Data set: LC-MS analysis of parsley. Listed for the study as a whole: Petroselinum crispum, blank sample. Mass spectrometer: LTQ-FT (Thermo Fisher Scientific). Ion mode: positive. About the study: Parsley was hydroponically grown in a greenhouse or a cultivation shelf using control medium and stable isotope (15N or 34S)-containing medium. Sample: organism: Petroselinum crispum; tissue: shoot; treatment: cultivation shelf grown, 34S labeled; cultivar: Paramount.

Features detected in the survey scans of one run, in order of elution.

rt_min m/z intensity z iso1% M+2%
43.56 586.2450 2.5e4 - - -
43.56 231.0496 2.1e4 - - -
43.62 701.1948 1.3e5 - - -
43.62 614.3197 7.6e4 - - -
43.62 363.1647 4.0e4 - - -
43.70 764.2398 1.2e5 - - -
43.70 503.1892 1.1e5 - - -
43.70 1078.3029 1.1e5 - - -
43.70 959.6786 3.9e4 - - -
43.78 685.3992 7.2e4 - - -
43.78 387.1648 4.5e4 - - -
43.78 417.1744 3.9e4 - - -
43.78 679.3516 2.8e4 - - -
43.86 423.1284 2.1e5 - - -
43.86 699.2642 1.1e5 1 40 -
43.86 518.1965 1.1e5 - - -
43.86 581.1489 9.0e4 - - -
43.86 859.4153 8.7e4 1 40 -
43.86 539.3419 8.5e4 1 37 -
43.94 611.2325 1.1e5 - - -
43.94 611.1631 1.0e5 - - -
43.94 558.2016 2.9e4 - - -
43.94 441.2307 2.1e4 - - -
44.01 513.2544 8.4e4 - - -
44.01 797.1775 6.6e4 - - -
44.01 709.2724 6.5e4 - - -
44.08 711.2867 1.8e5 1 38 -
44.08 571.2596 1.1e5 - - -
44.08 697.1605 1.0e5 - - -
44.08 476.1855 7.8e4 - - -
44.08 479.1033 6.0e4 - - -
44.08 947.4312 4.7e4 - - -
44.08 482.2564 2.8e4 - - -
44.16 401.1800 2.1e5 1 21 -
44.16 497.1136 2.0e5 1 16 -
44.16 436.2174 1.9e5 1 22 -
44.16 659.1818 1.5e5 1 31 -
44.16 478.1564 9.0e4 - - -
44.16 633.2374 8.7e4 - - -
44.16 429.1389 7.5e4 - - -
